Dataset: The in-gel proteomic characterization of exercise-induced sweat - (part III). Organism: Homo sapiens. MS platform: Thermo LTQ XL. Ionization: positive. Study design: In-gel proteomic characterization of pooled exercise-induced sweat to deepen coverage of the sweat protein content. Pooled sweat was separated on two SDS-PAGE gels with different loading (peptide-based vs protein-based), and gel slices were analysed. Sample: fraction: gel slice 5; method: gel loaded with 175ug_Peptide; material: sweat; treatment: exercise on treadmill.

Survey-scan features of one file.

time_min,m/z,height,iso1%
7.24,406.133,1.4e4,14
7.38,388.122,1.6e4,-
12.34,424.897,5.7e4,11
12.34,572.865,2.4e4,-
12.34,428.919,2.2e4,-
12.34,554.855,1.6e4,-
12.34,566.889,1.3e4,-
12.42,690.830,2.8e4,-
12.42,708.841,2.3e4,-
12.48,560.872,1.4e5,11
12.48,884.764,1.8e4,-
12.48,781.825,1.7e4,-
12.48,1092.739,1.4e4,-
12.56,1098.755,2.7e4,-
12.68,544.894,2.8e4,-
12.68,446.888,1.8e4,-
12.68,352.898,1.4e4,-
12.68,911.783,1.3e4,-
12.79,430.914,1.8e5,-
12.79,848.795,1.7e4,-
12.79,978.753,1.6e4,-
12.79,412.909,1.4e4,-
12.82,376.900,1.6e4,-
12.90,509.874,1.7e4,-
12.90,394.905,1.3e4,-
12.92,696.847,8.3e4,14
12.92,832.822,5.2e4,-
12.92,1104.773,2.3e4,-
12.92,712.820,1.6e4,-
12.92,1020.740,1.5e4,-
12.92,1228.714,1.3e4,-
12.98,826.805,4.8e4,-
12.98,962.780,3.7e4,-
12.98,754.806,1.6e4,-
12.98,498.828,1.5e4,-
13.03,968.797,2.8e4,-
13.03,702.864,1.8e4,-
13.06,645.850,2.4e4,-
13.14,1114.729,1.3e4,-
13.16,1234.731,2.1e4,-
13.26,618.830,2.8e4,-
13.26,482.855,1.6e4,-
13.26,748.789,1.5e4,-
13.26,612.814,1.4e4,-
13.35,576.845,3.6e4,-
13.43,379.917,1.4e4,-
13.57,842.778,1.5e4,-
17.54,636.443,5.1e4,-
17.54,614.461,4.5e4,-
17.54,658.425,3.2e4,28
17.75,652.408,3.0e4,-
17.77,615.464,1.3e4,-
17.81,637.446,1.7e4,-
18.17,559.295,2.5e4,-
18.35,537.312,4.1e4,-
19.03,553.278,1.7e4,30
19.11,515.330,1.1e5,-
19.45,516.334,2.7e4,-
22.99,758.417,2.3e4,28
22.99,590.326,1.4e4,-
22.99,1067.548,1.3e4,33
23.14,661.364,2.2e4,21
23.57,466.999,1.6e4,-
23.63,459.006,2.4e4,-
23.79,443.041,5.1e5,11
23.79,1092.447,2.3e5,49
23.79,748.294,2.3e5,26
23.79,1021.410,1.6e5,42
23.79,1045.565,6.0e4,55
23.79,421.059,4.1e4,12
23.79,1378.541,3.6e4,78
23.79,504.176,3.1e4,19
23.79,460.114,2.4e4,21
23.79,496.186,2.4e4,-
23.79,664.207,2.2e4,24
23.79,690.761,2.1e4,52
23.79,459.036,2.1e4,-
23.79,1410.476,1.8e4,51
23.79,474.979,1.8e4,-
23.79,405.177,1.8e4,-
23.79,700.765,1.7e4,93
23.79,1394.505,1.6e4,-
23.79,389.150,1.6e4,-
23.79,705.741,1.4e4,-
23.79,1432.457,1.3e4,-
23.79,477.140,1.3e4,-
23.79,446.207,1.3e4,-
23.94,1356.558,1.7e5,72
23.94,861.378,1.6e5,38
23.94,678.782,9.8e4,65
23.94,1193.495,9.7e4,58
23.94,391.092,7.3e4,15
23.94,358.209,7.0e4,13
23.94,588.263,6.2e4,27
23.94,473.236,4.0e4,17
23.94,689.774,2.9e4,61
23.94,505.135,2.9e4,14
23.94,468.191,2.2e4,-
23.94,731.267,1.8e4,34
23.94,697.756,1.7e4,68
23.94,456.209,1.4e4,-
23.94,434.153,1.3e4,-
25.00,831.495,2.5e4,-
25.62,842.510,1.0e6,42
25.62,864.492,1.1e5,34
25.62,472.288,6.1e4,20
25.62,866.469,3.4e4,46
25.62,672.404,3.2e4,33
25.62,571.356,2.6e4,33
25.62,895.422,2.4e4,-
25.62,886.475,2.3e4,52
25.62,802.431,1.8e4,-
25.62,368.230,1.8e4,-
25.62,836.432,1.6e4,41
25.62,806.421,1.4e4,-
25.77,359.193,1.6e4,-
26.22,513.315,2.4e4,-
26.22,388.016,1.4e4,-
26.37,733.388,1.2e6,37
26.37,755.370,5.0e5,33
26.37,377.146,2.1e5,-
26.37,771.335,1.9e5,-
26.37,793.317,1.4e5,-
26.37,787.308,1.1e5,-
26.37,743.442,4.1e4,31
26.37,870.542,1.3e4,-
26.67,475.013,1.3e4,-
26.96,595.038,2.4e5,14
26.96,573.056,2.4e4,15
26.96,634.961,1.6e4,-
27.11,597.014,1.5e4,-
27.11,611.003,1.5e4,21
27.57,965.470,1.7e4,31
27.72,386.020,6.1e4,-
29.88,1006.457,7.9e4,132
29.88,1314.565,1.3e4,-
29.88,799.341,1.3e4,-
30.24,730.387,1.5e4,-
31.25,1002.585,6.3e4,46
31.52,761.384,5.7e4,45
31.84,458.041,1.5e4,-
32.08,1006.522,2.9e4,64
33.14,480.220,2.6e4,-
33.14,415.010,2.5e4,-
33.30,741.437,1.9e6,33
33.30,854.522,4.5e5,39
33.30,399.151,3.9e5,16
33.30,470.188,3.5e5,20
33.30,953.591,2.6e5,41
33.30,998.022,2.5e5,110
33.30,531.300,2.4e5,-
33.30,1024.628,2.2e5,48
33.30,1422.772,2.2e5,76
33.30,644.384,1.9e5,24
33.30,488.145,1.8e5,21
33.30,724.411,1.8e5,-
33.30,1325.720,1.5e5,60
33.30,630.219,1.4e5,21
33.30,1095.665,1.4e5,63
33.30,514.273,1.3e5,21
33.30,403.205,1.3e5,-
33.30,367.235,1.2e5,17
33.30,442.194,1.1e5,13
33.30,1009.514,1.1e5,17
33.30,371.157,1.1e5,-
33.30,1210.692,1.1e5,66
33.30,569.257,1.0e5,20
33.30,373.136,9.3e4,13
33.30,385.245,8.5e4,15
33.30,373.118,8.3e4,19
33.30,386.179,8.0e4,12
33.30,413.240,7.8e4,-
33.30,729.288,7.2e4,-
33.30,791.905,7.0e4,-
33.30,1024.980,6.9e4,-
33.30,1035.971,5.6e4,26
33.30,711.890,5.0e4,72
33.30,573.271,4.9e4,-
33.30,1016.995,4.6e4,85
33.30,471.118,4.3e4,-
33.30,602.224,4.3e4,29
33.30,453.282,4.2e4,-
33.30,707.384,4.2e4,22
33.30,541.262,3.7e4,21
33.30,369.152,3.6e4,-
33.30,1021.492,3.5e4,-
33.30,1020.004,3.4e4,99
33.30,1024.477,3.3e4,-
33.30,395.229,3.2e4,-
33.30,682.342,3.0e4,-
33.30,1009.995,2.9e4,112
33.30,1582.803,2.9e4,-
33.30,1046.961,2.9e4,73
33.30,1042.452,2.8e4,67
33.30,371.222,2.8e4,43
33.30,1027.986,2.8e4,53
33.30,356.092,2.7e4,-
33.30,545.275,2.5e4,-
33.30,1000.027,2.5e4,-
33.30,542.155,2.3e4,-
